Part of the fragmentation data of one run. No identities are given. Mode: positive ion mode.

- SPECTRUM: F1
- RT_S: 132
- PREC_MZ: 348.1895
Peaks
123.045: 682 | 124.049: 79 | 165.057: 106 | 222.115: 999
223.119: 87 | 293.187: 407 | 294.194: 104 | 303.054: 320
304.056: 42 | 340.999: 69
END

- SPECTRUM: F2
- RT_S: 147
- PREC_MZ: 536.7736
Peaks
414.334: 44 | 457.207: 381 | 457.708: 188 | 458.207: 55
527.763: 999 | 528.265: 557 | 528.768: 188 | 529.267: 62
536.769: 65
END

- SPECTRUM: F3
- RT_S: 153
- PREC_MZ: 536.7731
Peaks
161.134: 58 | 414.333: 42 | 457.208: 999 | 457.712: 439
458.208: 173 | 499.238: 41 | 527.765: 977 | 528.265: 555
528.766: 204 | 529.265: 49 | 536.770: 171
END

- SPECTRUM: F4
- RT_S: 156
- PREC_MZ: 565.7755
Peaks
457.207: 219 | 457.711: 85 | 512.244: 103 | 512.745: 56
526.758: 222 | 527.258: 154 | 527.756: 61 | 535.762: 999
536.263: 522 | 536.765: 161 | 537.268: 63 | 556.768: 72
557.269: 57 | 565.772: 305
END

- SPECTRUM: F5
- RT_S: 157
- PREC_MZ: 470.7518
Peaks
140.107: 20 | 162.126: 29 | 255.218: 17 | 329.090: 17
378.185: 21 | 390.167: 31 | 391.180: 61 | 391.692: 48
430.330: 58 | 432.342: 66 | 433.226: 19 | 433.350: 31
452.743: 78 | 453.240: 56 | 453.740: 23 | 461.746: 377
462.245: 222 | 462.744: 74 | 463.244: 22 | 470.750: 999
END

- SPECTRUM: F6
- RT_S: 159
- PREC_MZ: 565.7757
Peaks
457.208: 187 | 457.711: 83 | 512.242: 96 | 512.746: 46
526.759: 226 | 527.259: 142 | 527.761: 70 | 535.762: 999
536.264: 534 | 536.766: 136 | 537.267: 49 | 556.770: 56
557.272: 47 | 565.772: 322
END

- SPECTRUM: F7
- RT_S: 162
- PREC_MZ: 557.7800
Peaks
161.131: 45 | 255.217: 45 | 414.337: 50 | 457.207: 331
457.712: 209 | 458.208: 92 | 474.358: 85 | 490.349: 47
513.257: 60 | 513.756: 58 | 518.757: 42 | 519.251: 72
519.759: 45 | 527.765: 999 | 528.269: 524 | 528.767: 196
529.269: 68 | 548.778: 41 | 557.778: 312
END

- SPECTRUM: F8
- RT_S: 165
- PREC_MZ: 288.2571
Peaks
91.051: 97 | 95.082: 95 | 120.019: 116 | 121.098: 188
125.073: 82 | 135.081: 53 | 141.090: 82 | 207.092: 80
247.095: 70 | 252.234: 923 | 253.243: 160 | 270.246: 999
271.246: 243
END

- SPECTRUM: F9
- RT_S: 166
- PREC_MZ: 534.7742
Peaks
97.022: 43 | 134.096: 73 | 136.112: 31 | 145.048: 62
147.118: 45 | 161.137: 51 | 273.220: 30 | 280.207: 30
375.212: 31 | 435.283: 31 | 456.186: 34 | 457.206: 646
457.710: 235 | 458.218: 36 | 468.743: 33 | 512.756: 68
513.255: 34 | 524.763: 201 | 525.271: 74 | 525.785: 55
526.759: 331 | 527.255: 176 | 527.764: 231 | 528.268: 114
528.768: 113 | 529.268: 38 | 532.746: 36 | 534.772: 999
END

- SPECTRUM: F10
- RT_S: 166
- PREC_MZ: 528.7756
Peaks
161.138: 43 | 255.200: 18 | 259.088: 21 | 273.220: 40
366.202: 18 | 414.336: 25 | 415.310: 18 | 416.363: 62
417.353: 37 | 424.164: 17 | 432.359: 38 | 455.200: 20
457.213: 113 | 457.706: 56 | 465.398: 17 | 478.718: 20
487.821: 22 | 491.658: 21 | 507.214: 30 | 517.755: 16
518.238: 25 | 519.764: 67 | 519.930: 21 | 520.252: 29
526.245: 32 | 526.762: 81 | 527.256: 67 | 528.772: 999
END

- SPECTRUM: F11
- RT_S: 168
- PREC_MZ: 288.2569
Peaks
109.103: 82 | 135.124: 45 | 252.230: 999 | 253.241: 161
270.247: 549 | 271.249: 171
END

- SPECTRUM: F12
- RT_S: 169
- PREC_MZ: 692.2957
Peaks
127.040: 54 | 133.047: 54 | 338.154: 29 | 373.674: 42
383.193: 77 | 383.715: 32 | 397.314: 42 | 464.217: 112
528.251: 59 | 528.758: 51 | 529.263: 70 | 529.765: 35
536.240: 40 | 537.254: 76 | 537.746: 53 | 538.750: 51
545.264: 29 | 547.250: 36 | 611.268: 36 | 626.275: 111
626.771: 51 | 627.277: 110 | 627.784: 36 | 647.775: 35
684.292: 41 | 685.307: 33 | 685.796: 29 | 692.295: 999
END

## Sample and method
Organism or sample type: Solanum lycopersicum
MS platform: micrOTOF-Q II
Material: fruit
Extract: ethyl acetate:methanol:water 2:2:1
Project: 3D Nightshades MTQ
